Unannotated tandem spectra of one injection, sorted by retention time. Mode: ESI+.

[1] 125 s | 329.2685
top [> 70 %]: 199.169
high [30–70 %]: 96.993 113.093
mid [10–30 %]: 178.002 286.989 200.177 149.056 275.213 288.915 304.182
low [≤ 10 %]: 243.181 266.913

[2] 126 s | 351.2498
top [> 70 %]: 351.250
mid [10–30 %]: 306.942 152.101 347.190 200.883 347.001 293.171 349.174 249.923 333.079
low [≤ 10 %]: 317.217

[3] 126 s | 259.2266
top [> 70 %]: 156.137
high [30–70 %]: 196.138 183.173 165.167 157.099 117.108 97.063 119.084 184.176 224.134 201.185
mid [10–30 %]: 162.061 95.087 190.127 151.134 219.192 161.129 219.089 166.929
low [≤ 10 %]: 219.053

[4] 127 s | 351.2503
top [> 70 %]: 351.248
mid [10–30 %]: 186.996 316.071 161.061 310.277 331.347 140.087 333.140 293.171 204.995 271.251
low [≤ 10 %]: 295.023

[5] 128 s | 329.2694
top [> 70 %]: 199.166
high [30–70 %]: 201.168 200.166
mid [10–30 %]: 113.097 149.086 270.243 209.187 313.194 199.050
low [≤ 10 %]: 315.238

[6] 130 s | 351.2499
top [> 70 %]: 351.253
high [30–70 %]: 307.098
mid [10–30 %]: 328.162 161.050 331.188 349.189 198.896 304.186 260.787

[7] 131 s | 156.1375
top [> 70 %]: 156.136
high [30–70 %]: 142.056 139.077
mid [10–30 %]: 132.958 84.119 113.962 79.063
low [≤ 10 %]: 79.091

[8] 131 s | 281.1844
top [> 70 %]: 93.897 209.192 247.106 156.136 207.187 223.171 157.992 123.118
high [30–70 %]: 224.185
mid [10–30 %]: 247.268
low [≤ 10 %]: 228.161

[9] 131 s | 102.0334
top [> 70 %]: 90.526
high [30–70 %]: 92.771 79.014 99.529
mid [10–30 %]: 79.028 97.530

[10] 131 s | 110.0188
top [> 70 %]: 98.124 96.011 97.008 87.005 98.013
high [30–70 %]: 91.007
mid [10–30 %]: 88.033 90.010

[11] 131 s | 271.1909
top [> 70 %]: 271.191
high [30–70 %]: 111.082 100.868 157.086 210.984
mid [10–30 %]: 227.135 261.035 229.220 255.275 213.992 254.907 255.168 225.129 227.171

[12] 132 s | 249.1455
top [> 70 %]: 249.149
high [30–70 %]: 239.940 232.145 137.135
mid [10–30 %]: 232.076 209.209

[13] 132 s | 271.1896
top [> 70 %]: 271.189
high [30–70 %]: 155.146 212.156 171.113 255.171 247.078 247.253 163.150
mid [10–30 %]: 187.984 246.925 228.925 212.048 226.139

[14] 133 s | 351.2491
top [> 70 %]: 351.250
mid [10–30 %]: 309.122 251.138 287.767 283.042
low [≤ 10 %]: 154.926 347.808

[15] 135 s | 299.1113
top [> 70 %]: 299.114
high [30–70 %]: 275.263 87.082 257.265 283.266 87.040 267.017 210.803
mid [10–30 %]: 259.198 109.146 109.100 283.129 95.082 175.039 189.126 254.942 257.242
low [≤ 10 %]: 225.963

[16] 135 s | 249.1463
top [> 70 %]: 249.145
high [30–70 %]: 127.011 232.070 224.909 231.156
mid [10–30 %]: 210.119
low [≤ 10 %]: 129.108

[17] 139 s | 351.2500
top [> 70 %]: 351.250
high [30–70 %]: 90.067
mid [10–30 %]: 227.037 156.144 141.001 148.989 325.994 329.132 135.113 321.199 229.274
low [≤ 10 %]: 200.039

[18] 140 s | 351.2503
top [> 70 %]: 351.251
high [30–70 %]: 293.174
mid [10–30 %]: 310.203 177.128 317.160 293.141 340.224 327.166 249.135
low [≤ 10 %]: 349.282 308.322

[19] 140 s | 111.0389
top [> 70 %]: 99.012
high [30–70 %]: 87.001 79.019
mid [10–30 %]: 96.007

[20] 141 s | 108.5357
top [> 70 %]: 90.948 98.015
high [30–70 %]: 87.005

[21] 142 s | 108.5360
top [> 70 %]: 98.511
high [30–70 %]: 87.003 97.513
mid [10–30 %]: 90.946 91.630
low [≤ 10 %]: 87.160 89.880

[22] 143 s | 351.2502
top [> 70 %]: 351.249
mid [10–30 %]: 301.197 328.155 341.244 127.150 349.196 331.212 310.024 292.090 151.048 313.169 180.071 295.197 326.806 296.862
low [≤ 10 %]: 151.102 301.132 304.061

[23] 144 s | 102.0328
top [> 70 %]: 79.018 97.026
high [30–70 %]: 88.022
mid [10–30 %]: 100.031 98.075

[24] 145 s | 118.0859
top [> 70 %]: 118.086
mid [10–30 %]: 115.966

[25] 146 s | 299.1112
top [> 70 %]: 299.115
high [30–70 %]: 189.134 182.086 282.276 257.244 197.017
mid [10–30 %]: 254.961 239.235 240.242 283.152 221.115 275.256 274.918 238.962 283.196 297.239 190.127 210.936 276.918
low [≤ 10 %]: 160.123 228.916 254.026 203.141 233.225

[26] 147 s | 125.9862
top [> 70 %]: 88.805

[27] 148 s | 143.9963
top [> 70 %]: 111.044 95.025 122.019 84.958 91.026
high [30–70 %]: 125.954 120.986 143.996 102.032 124.044 125.989 118.900
mid [10–30 %]: 126.005 104.127

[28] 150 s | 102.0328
top [> 70 %]: 79.016
high [30–70 %]: 88.024 100.030 97.029 84.916 82.019 90.976 84.973 90.018
mid [10–30 %]: 88.059 100.053
low [≤ 10 %]: 89.079

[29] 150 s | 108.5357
top [> 70 %]: 86.006 104.035
high [30–70 %]: 96.010 99.127 87.005

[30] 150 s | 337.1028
top [> 70 %]: 337.102
high [30–70 %]: 95.089 263.927 130.981 270.897 306.224 314.148 274.113
mid [10–30 %]: 190.873 199.005 293.164 271.096 303.181 296.989 311.191 335.171 310.158 242.109 296.260 335.102 293.059
low [≤ 10 %]: 311.679 283.865

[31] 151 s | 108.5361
top [> 70 %]: 87.001
high [30–70 %]: 96.010 86.010 88.029 106.034
mid [10–30 %]: 89.936 98.015 99.996

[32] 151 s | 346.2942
top [> 70 %]: 199.169
mid [10–30 %]: 250.002 200.181 267.170 287.042 183.958 200.832 131.106 211.059 293.059 110.068 303.184 330.272 174.009 322.142 329.262 113.096 305.251 166.959 138.868 325.047
low [≤ 10 %]: 310.266 304.852 303.143 303.022 323.905 240.121

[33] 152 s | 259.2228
top [> 70 %]: 189.122 201.182
high [30–70 %]: 168.073 183.174 219.009 194.974 202.184 195.963 216.091 241.164 190.124 210.133
mid [10–30 %]: 219.191 145.117

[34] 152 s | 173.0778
top [> 70 %]: 173.079
high [30–70 %]: 150.022 95.049 126.998
mid [10–30 %]: 143.058 131.926 151.012 152.042 110.026

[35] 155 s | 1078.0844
top [> 70 %]: 157.083
mid [10–30 %]: 156.071 550.479
low [≤ 10 %]: 600.675 616.847 934.793 915.462 582.222 1075.551 253.111 137.086 869.375 982.568 797.187 362.956 808.990 851.281 882.105 972.709 158.117 841.951 969.717 1067.949 755.077 1076.568 158.085

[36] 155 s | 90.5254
top [> 70 %]: 88.024
high [30–70 %]: 90.524
mid [10–30 %]: 79.019

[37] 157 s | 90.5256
top [> 70 %]: 79.018 88.022

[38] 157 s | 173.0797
top [> 70 %]: 173.076
high [30–70 %]: 139.032 143.074 168.025 154.993 130.965 167.955 149.939 125.987 153.098
mid [10–30 %]: 162.006 151.809

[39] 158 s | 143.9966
top [> 70 %]: 84.960 141.031 131.038
high [30–70 %]: 125.989 130.018 143.997 104.027 102.972 104.009

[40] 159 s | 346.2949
top [> 70 %]: 199.172
mid [10–30 %]: 164.079 239.143 200.176 212.138 297.147 317.210 229.156 95.083 301.063 276.154 287.046 224.977 285.032 275.147 301.108 343.116
low [≤ 10 %]: 285.173 114.098 331.318 297.092 316.173 247.047 159.096

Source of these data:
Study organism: Homo sapiens
Acquired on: maXis
Material: personal beauty product
Method: UPLC-Q-TOF maXis positive mode
Dataset: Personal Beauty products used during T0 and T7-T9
